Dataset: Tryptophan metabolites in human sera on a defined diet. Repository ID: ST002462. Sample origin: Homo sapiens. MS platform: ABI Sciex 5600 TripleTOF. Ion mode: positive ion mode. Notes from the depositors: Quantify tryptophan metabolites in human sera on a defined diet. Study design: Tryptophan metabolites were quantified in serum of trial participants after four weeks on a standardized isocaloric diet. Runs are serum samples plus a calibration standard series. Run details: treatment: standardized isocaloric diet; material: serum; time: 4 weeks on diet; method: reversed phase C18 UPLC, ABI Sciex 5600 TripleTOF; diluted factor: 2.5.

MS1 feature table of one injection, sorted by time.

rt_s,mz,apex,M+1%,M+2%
9,227.226,5.9e1,-,-
9,207.196,5.4e1,-,-
9,229.243,4.7e1,-,-
12,125.119,9.9e1,-,-
12,103.967,6.4e1,-,-
14,212.904,1.5e2,-,-
14,180.123,1.5e2,-,-
14,190.128,1.1e2,-,-
14,131.998,7.0e1,-,-
19,381.326,1.9e2,-,-
19,183.096,1.4e2,-,-
19,133.962,1.2e2,-,-
19,179.127,1.2e2,-,-
19,209.962,1.1e2,-,-
19,142.100,1.1e2,-,-
19,174.129,9.7e1,-,-
19,153.106,8.2e1,-,-
19,132.114,8.0e1,-,-
19,154.982,7.3e1,-,-
19,83.055,6.0e1,-,-
19,151.126,5.4e1,-,-
21,128.079,1.7e2,-,-
21,279.192,1.1e2,-,-
21,186.134,7.2e1,-,-
21,84.003,6.7e1,-,-
21,104.018,5.5e1,-,-
21,105.944,5.3e1,-,-
21,187.002,5.2e1,-,-
21,68.998,4.7e1,-,-
21,70.996,4.4e1,-,-
23,393.346,2.5e2,-,-
23,297.295,2.0e2,-,-
23,466.512,1.6e2,-,-
23,177.000,1.5e2,-,-
23,185.114,1.1e2,-,-
23,174.092,1.1e2,-,-
23,117.969,1.0e2,-,-
23,173.978,9.6e1,-,-
23,221.178,9.4e1,-,-
23,147.060,9.3e1,-,-
23,130.020,9.1e1,-,-
23,281.084,8.9e1,-,-
23,125.071,7.4e1,-,-
23,234.891,7.2e1,-,-
23,102.022,6.6e1,-,-
23,96.670,6.6e1,-,-
23,176.949,5.3e1,-,-
23,111.090,5.2e1,-,-
23,141.105,4.7e1,-,-
25,69.998,1.0e2,-,-
25,193.939,8.9e1,-,-
25,185.006,6.9e1,-,-
25,200.114,5.0e1,-,-
25,79.005,4.5e1,-,-
25,100.048,4.0e1,-,-
28,465.503,5.0e2,-,-
28,354.363,4.1e2,-,-
28,189.979,2.1e2,-,-
28,279.127,1.9e2,-,-
28,197.926,1.9e2,-,-
28,170.115,1.8e2,-,-
28,126.971,1.8e2,-,-
28,199.131,1.7e2,-,-
28,355.113,1.7e2,-,-
28,181.113,1.5e2,-,-
28,373.144,1.4e2,-,-
28,184.979,1.3e2,-,-
28,143.950,1.3e2,-,-
28,138.067,1.3e2,-,-
28,197.983,1.1e2,-,-
28,165.079,1.1e2,-,-
28,161.114,9.8e1,-,-
28,128.118,8.7e1,-,-
28,260.963,8.0e1,-,-
28,81.040,7.9e1,-,-
28,230.918,6.7e1,-,-
28,115.049,5.9e1,-,-
28,99.955,5.5e1,-,-
28,181.142,4.5e1,-,-
28,122.092,3.6e1,-,-
30,239.263,8.6e1,-,-
30,53.847,7.4e1,-,-
30,132.976,5.5e1,-,-
32,384.353,3.9e2,-,-
32,392.336,3.2e2,-,-
32,367.342,2.5e2,-,-
32,158.018,2.2e2,-,-
32,113.045,1.9e2,-,-
32,253.211,1.8e2,-,-
32,122.976,1.8e2,-,-
32,202.131,1.7e2,-,-
32,225.935,1.7e2,-,-
32,122.072,1.6e2,-,-
32,195.971,1.6e2,-,-
32,105.963,1.5e2,-,-
32,167.050,1.4e2,-,-
32,90.515,1.2e2,-,-
32,139.056,9.7e1,-,-
32,116.937,8.0e1,-,-
32,237.968,7.6e1,-,-
